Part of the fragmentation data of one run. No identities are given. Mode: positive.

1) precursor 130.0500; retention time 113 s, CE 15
m/e = 55.8027
int = 999

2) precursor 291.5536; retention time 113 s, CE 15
m/e = 84.0387; 84.0467; 85.0293; 96.0554; 96.9576; 98.9523; 110.0713; 110.9786; 111.0455; 116.9109; 121.9913; 129.0221; 130.1310; 134.0776; 135.0986; 149.9052; 153.0482; 158.9937; 160.0049; 161.0430; 161.0507; 167.9190; 184.9041; 186.8992; 192.8850; 201.8404; 205.9694; 209.8724; 213.0857; 214.1259; 217.8561; 231.8622; 232.0179; 251.7801; 278.1342; 283.1193
int = 276; 500; 413; 999; 293; 413; 413; 655; 478; 603; 635; 465; 310; 482; 258; 310; 379; 258; 637; 534; 289; 241; 327; 276; 276; 327; 827; 361; 482; 362; 448; 344; 431; 586; 258; 362

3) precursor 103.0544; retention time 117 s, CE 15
m/e = 71.9162; 103.0547
int = 768; 999

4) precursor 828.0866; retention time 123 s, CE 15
m/e = 84.0814; 127.9202; 129.1020; 216.1144; 226.1193; 585.2484; 662.3173; 704.8667; 745.3939; 762.5490; 764.3937; 764.8731; 769.3819; 770.3904; 773.6370; 774.1379; 774.1534; 777.2355; 788.8069; 792.5772; 798.1636; 805.4302; 807.7361; 807.7487; 810.2440; 811.0871; 811.4218; 821.7142; 824.9240; 824.9708; 825.0820; 825.2464; 825.2596; 825.4062; 826.4258; 828.0880
int = 65; 28; 104; 34; 38; 28; 32; 32; 58; 48; 53; 31; 37; 39; 47; 60; 41; 53; 32; 35; 40; 41; 41; 63; 28; 35; 41; 46; 37; 34; 55; 67; 57; 83; 76; 999

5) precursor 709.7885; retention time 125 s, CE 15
m/e = 55.9336; 70.0656; 84.0434; 84.0811; 86.0987; 106.0493; 129.1045; 130.0309; 185.1314; 189.0790; 198.1246; 203.0403; 249.0703; 249.8965; 274.1060; 280.7352; 310.1385; 339.0554; 340.0718; 356.1556; 358.9009; 368.1725; 371.0288; 450.9948; 487.3008; 513.8909; 517.2144; 531.6108; 541.9689; 580.0354; 587.0788; 618.1038; 619.2982; 634.6482; 657.9411; 681.3575
int = 516; 571; 593; 889; 515; 725; 637; 472; 450; 659; 505; 593; 483; 549; 571; 505; 527; 747; 505; 450; 450; 626; 626; 547; 889; 999; 637; 472; 494; 615; 461; 527; 626; 560; 714; 461

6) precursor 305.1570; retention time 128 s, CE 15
m/e = 53.9341; 55.9972; 76.9614; 87.1024; 91.8601; 125.0493; 130.0517; 137.8706; 207.8771; 209.8723; 225.0446; 277.1568; 277.7429; 305.1570
int = 5; 5; 9; 6; 6; 7; 7; 9; 6; 11; 7; 9; 5; 999

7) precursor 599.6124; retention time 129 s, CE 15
m/e = 84.0815; 86.0957; 101.0727; 116.0690; 129.0651; 129.1040; 140.0705; 142.0946; 155.0648; 171.0730; 175.1150; 181.0602; 199.0707; 226.1168; 232.1091; 266.1422; 269.7504; 347.0921; 376.0477; 388.2350; 389.2399; 408.6599; 445.2550; 502.6508; 515.1833; 521.5975; 523.5760; 527.7418; 541.7250; 560.2781; 574.2840; 575.3011; 593.6155; 593.9405; 594.2706; 594.2865
int = 618; 431; 330; 302; 870; 467; 798; 496; 374; 423; 518; 503; 338; 647; 352; 388; 345; 359; 395; 331; 359; 381; 884; 367; 302; 532; 467; 374; 316; 338; 532; 496; 999; 446; 527; 474

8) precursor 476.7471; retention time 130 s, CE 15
m/e = 95.9612; 96.0437; 109.0623; 110.0728; 120.0790; 135.0138; 136.0746; 175.1186; 182.1281; 190.9909; 197.1008; 206.8629; 221.1281; 239.2507; 240.1169; 254.0420; 277.0583; 298.0878; 299.0923; 309.1165; 312.1870; 321.7945; 323.1844; 340.7389; 341.0396; 350.1730; 365.3280; 366.1538; 386.2023; 399.1854; 408.7547; 411.8164; 419.3148; 424.2245; 453.8620; 464.6916
int = 529; 676; 470; 676; 588; 309; 500; 381; 397; 338; 279; 323; 676; 440; 720; 999; 617; 294; 382; 455; 470; 294; 338; 353; 720; 323; 500; 588; 294; 338; 573; 397; 353; 323; 367; 470

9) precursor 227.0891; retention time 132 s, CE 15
m/e = 54.9128; 55.9485; 62.0837; 62.9685; 70.0053; 76.0203; 82.9091; 84.0675; 89.9847; 103.9117; 114.9165; 119.0749; 122.0466; 123.8505; 126.8958; 127.8856; 128.1366; 132.9026; 139.0750; 144.0519; 149.0570; 149.0618; 150.1388; 153.9810; 157.0624; 161.9449; 168.8868; 171.8428; 174.0496; 178.8564; 180.7826; 186.9859; 188.0095; 200.8404; 220.0648; 220.2054
int = 970; 911; 485; 747; 632; 617; 514; 808; 749; 735; 558; 558; 500; 749; 661; 764; 588; 764; 617; 808; 745; 841; 955; 661; 646; 543; 573; 573; 529; 691; 764; 999; 573; 543; 543; 617

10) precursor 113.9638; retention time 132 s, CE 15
m/e = 93.2720; 109.1512
int = 889; 999

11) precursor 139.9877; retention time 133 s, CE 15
m/e = 57.9356; 100.9564
int = 782; 999

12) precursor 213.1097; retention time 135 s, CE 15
m/e = 96.9605; 109.0642; 117.0394; 120.9509; 126.1254; 133.9033; 141.0528; 144.0103; 146.1047; 152.9862; 153.0206; 153.0834; 156.8979; 167.0407; 167.9143; 171.0672; 196.8690; 208.1640
int = 538; 487; 999; 948; 538; 512; 563; 512; 487; 589; 384; 717; 461; 611; 384; 512; 384; 538

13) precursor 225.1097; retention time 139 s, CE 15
m/e = 86.9559; 88.9530; 97.9699; 100.9543; 115.9463; 117.9721; 119.9875; 120.9513; 128.9047; 132.8995; 132.9055; 133.0577; 133.8760; 140.0505; 141.0463; 142.9557; 149.9024; 151.9087; 152.9126; 153.1510; 156.8909; 163.9592; 167.0351; 167.9153; 168.9275; 170.0020; 190.9299
int = 263; 421; 999; 368; 368; 473; 315; 333; 280; 411; 676; 403; 525; 263; 280; 368; 315; 421; 263; 368; 997; 508; 561; 508; 421; 280; 771

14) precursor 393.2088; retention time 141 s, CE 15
m/e = 393.2086
int = 999

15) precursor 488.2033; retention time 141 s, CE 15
m/e = 72.0792; 94.0664; 120.0827; 121.9933; 126.0526; 131.0483; 155.0262; 163.0856; 209.0953; 210.1258; 244.0513; 259.9646; 280.1101; 297.0567; 308.0444; 314.0821; 317.0458; 320.1591; 328.1338; 334.1419; 355.1596; 367.9391; 370.1333; 371.2486; 375.1445; 398.4639; 398.6710; 413.3745; 422.1605; 424.6647; 432.1252; 458.5122; 468.6762; 470.1866; 471.2066; 488.2001
int = 271; 457; 940; 431; 279; 313; 347; 279; 449; 372; 296; 288; 381; 322; 288; 305; 381; 279; 296; 381; 339; 390; 305; 305; 406; 347; 643; 398; 457; 398; 322; 279; 432; 542; 296; 999

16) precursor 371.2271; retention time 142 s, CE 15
m/e = 89.0582; 95.0858; 113.9845; 117.0713; 133.0881; 143.1142; 153.0020; 154.0638; 156.0668; 168.0641; 177.0294; 177.1106; 179.9409; 186.9137; 202.0407; 208.1000; 226.1136; 232.8308; 241.1034; 242.9759; 243.8703; 251.0328; 251.7931; 257.0052; 258.8837; 269.0487; 272.1349; 278.0781; 290.0778; 296.8559; 303.1552; 307.8105; 335.2097; 341.0328; 343.1284; 371.2275
int = 999; 403; 333; 333; 999; 421; 561; 310; 315; 456; 719; 683; 350; 368; 491; 418; 367; 456; 403; 368; 331; 473; 473; 456; 333; 579; 350; 614; 614; 368; 701; 438; 403; 456; 350; 403

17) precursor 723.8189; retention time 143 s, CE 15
m/e = 84.0803; 113.1061; 126.0534; 129.1033; 195.1178; 210.0850; 246.1272; 264.1234; 314.1412; 319.0931; 426.0091; 504.1611; 505.2168; 527.8854; 543.2306; 545.2280; 554.1676; 584.2070; 588.2391; 605.6461; 626.6410; 631.2607; 638.3541; 641.2941; 650.3752; 651.2785; 652.2673; 671.7495; 678.4637; 680.9523; 686.7608; 688.0252; 688.2520; 688.2831; 706.3181; 723.8165
int = 189; 204; 227; 303; 189; 170; 185; 170; 180; 151; 232; 350; 161; 379; 151; 166; 218; 317; 166; 204; 350; 156; 161; 166; 175; 166; 360; 156; 341; 166; 284; 232; 191; 241; 218; 999

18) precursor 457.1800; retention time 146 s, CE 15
m/e = 347.1628; 421.2028; 422.2052; 457.1800
int = 5; 117; 32; 999

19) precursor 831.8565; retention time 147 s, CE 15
m/e = 129.0675; 134.0475; 145.1013; 152.0844; 171.0845; 199.0698; 225.0878; 292.1295; 348.0155; 385.1306; 438.1343; 439.1404; 455.6572; 481.4230; 489.2537; 512.2869; 584.1866; 609.7787; 611.2763; 625.2951; 638.8228; 640.1241; 684.3301; 687.7901; 695.3369; 697.3475; 721.8530; 724.8172; 765.4093; 783.7412; 787.7545; 804.5753; 814.3833; 818.1917; 823.3391; 831.8535
int = 70; 79; 72; 64; 87; 55; 57; 62; 55; 53; 70; 62; 79; 57; 104; 70; 66; 91; 92; 92; 60; 62; 66; 55; 55; 92; 62; 119; 56; 89; 62; 64; 68; 55; 68; 999

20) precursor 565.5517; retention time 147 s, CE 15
m/e = 96.0438; 101.0727; 110.0709; 114.0542; 125.0739; 129.1021; 185.1286; 202.1105; 217.0826; 219.0643; 221.0959; 227.0281; 238.0286; 244.1298; 272.1224; 279.0142; 293.0725; 298.0078; 375.3869; 378.1594; 392.7755; 395.8394; 400.1078; 405.1950; 412.1112; 414.7396; 430.0822; 438.1593; 449.2852; 450.1083; 490.7927; 510.2118; 513.1812; 540.2672; 544.3111; 565.5450
int = 945; 446; 635; 513; 486; 432; 378; 351; 432; 729; 351; 391; 405; 391; 446; 446; 486; 486; 364; 432; 378; 554; 351; 567; 391; 540; 567; 904; 472; 378; 432; 378; 486; 999; 567; 675

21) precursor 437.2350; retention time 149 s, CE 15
m/e = 437.2352
int = 999

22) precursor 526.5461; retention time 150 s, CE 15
m/e = 70.0282; 84.0434; 86.0951; 121.9892; 126.0551; 129.1019; 132.1013; 138.0675; 144.0659; 155.0456; 155.0493; 172.0750; 175.1071; 182.0540; 187.0278; 211.1100; 286.1123; 293.0185; 399.1947; 412.1648; 415.4927; 427.0122; 431.5043; 432.1206; 433.8292; 446.1318; 459.0693; 463.4440; 465.3323; 482.2098; 487.8534; 488.2035; 488.5300; 504.4283; 520.5377; 526.5390
int = 374; 453; 453; 323; 956; 704; 316; 405; 518; 500; 370; 320; 352; 453; 323; 374; 374; 309; 367; 388; 309; 489; 431; 395; 331; 417; 352; 431; 374; 518; 359; 999; 496; 424; 704; 359

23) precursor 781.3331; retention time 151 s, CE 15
m/e = 86.0961; 119.0516; 120.0800; 212.0732; 239.1168; 278.1547; 366.1009; 391.9227; 414.1926; 521.6067; 522.5643; 523.2308; 535.3486; 536.6239; 538.1638; 548.6000; 570.2878; 658.3251; 663.2410; 674.2798; 703.0291; 725.7294; 726.3169; 728.9666; 729.5317; 731.8099; 734.4594; 739.8566; 744.3392; 744.8965; 757.3907; 758.9171; 761.2670; 773.3387; 776.8691; 781.3318
int = 68; 54; 62; 54; 54; 70; 76; 62; 64; 126; 56; 68; 67; 56; 78; 124; 70; 56; 64; 64; 54; 84; 72; 103; 62; 67; 60; 89; 183; 59; 76; 121; 70; 56; 72; 999

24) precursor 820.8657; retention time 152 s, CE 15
m/e = 116.1571; 122.0936; 129.1021; 151.8744; 171.0769; 184.1215; 219.8502; 226.9482; 244.1329; 273.2414; 289.1478; 307.1038; 326.0758; 332.6620; 366.1893; 386.7299; 402.8009; 427.4423; 475.1788; 483.9744; 485.9496; 531.2086; 559.1293; 569.2620; 584.7331; 611.9402; 661.0975; 663.2944; 674.3136; 690.3026; 693.9334; 747.9092; 753.3251; 766.8990; 811.8722; 820.8771
int = 756; 765; 783; 621; 594; 630; 549; 612; 837; 477; 567; 549; 522; 576; 567; 603; 477; 738; 657; 549; 567; 657; 927; 819; 486; 756; 639; 513; 540; 738; 621; 621; 620; 504; 486; 999

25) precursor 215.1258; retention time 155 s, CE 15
m/e = 55.9353; 72.9373; 86.9548; 93.1319; 123.0314; 124.9695; 126.9654; 126.9842; 128.0636; 132.8866; 173.9926; 185.9326; 188.1065; 189.0177
int = 315; 315; 631; 526; 403; 456; 561; 683; 559; 999; 491; 368; 596; 328

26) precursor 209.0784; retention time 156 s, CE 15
m/e = 88.9093; 94.9653; 119.0617; 122.9714; 132.9021; 132.9063; 133.9040; 134.9066; 138.9632; 149.9062; 150.9169; 163.0375; 167.9175; 170.9944; 181.0536; 209.0816
int = 330; 196; 307; 206; 372; 382; 216; 227; 165; 196; 278; 196; 999; 144; 165; 216

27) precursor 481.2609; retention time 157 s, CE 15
m/e = 481.2607
int = 999

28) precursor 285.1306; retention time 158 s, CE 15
m/e = 63.0486; 88.0233; 127.9914; 135.9904; 150.0565; 151.9604; 156.8875; 158.0967; 160.0785; 170.9968; 171.1039; 172.8636; 174.8584; 180.9371; 182.9240; 187.9047; 188.9883; 192.8743; 198.9309; 200.0074; 202.0059; 202.8540; 208.8857; 209.8728; 210.8722; 211.8687; 218.7650; 219.9552; 223.8745; 227.8849; 256.3173; 276.1371; 278.2249; 285.1283
int = 279; 294; 470; 451; 426; 307; 749; 485; 381; 220; 279; 294; 323; 220; 220; 646; 338; 426; 275; 279; 235; 529; 382; 691; 250; 294; 353; 279; 441; 220; 999; 206; 353; 779

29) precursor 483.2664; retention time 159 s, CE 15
m/e = 90.9749; 112.0772; 138.0666; 206.9031; 212.1139; 222.9121; 230.0811; 258.1011; 259.1410; 265.0484; 279.1081; 280.1446; 282.8655; 283.7962; 286.9409; 302.8498; 310.9241; 316.0791; 322.2122; 335.8088; 336.0425; 343.8097; 346.7881; 350.1213; 350.9054; 351.0403; 367.0331; 372.9355; 386.6891; 429.6876; 432.9113; 447.1228; 452.4669; 452.5044; 462.5598; 483.2643
int = 620; 482; 620; 620; 448; 327; 500; 706; 448; 500; 517; 310; 568; 586; 792; 551; 327; 327; 414; 586; 603; 637; 448; 999; 482; 345; 500; 706; 327; 637; 603; 431; 362; 396; 517; 844

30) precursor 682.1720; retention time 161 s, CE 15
m/e = 64.0974; 66.9047; 70.0919; 76.9627; 85.0772; 89.8609; 147.0675; 172.0061; 177.1717; 187.7766; 190.7916; 201.1039; 225.0948; 258.7846; 298.2245; 322.1762; 332.3745; 350.9565; 387.8581; 394.7182; 397.2146; 431.3851; 446.8520; 517.2290; 544.7831; 546.7867; 601.0308; 634.3152; 653.6788; 657.8300; 669.0168; 670.1593; 672.8117; 676.6700; 678.6520; 679.0089
int = 310; 267; 567; 291; 272; 375; 324; 375; 356; 253; 263; 272; 291; 258; 267; 277; 286; 258; 352; 488; 267; 305; 431; 253; 554; 258; 291; 506; 310; 783; 342; 572; 295; 999; 370; 370

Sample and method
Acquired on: Waters SYNAPT G2-S
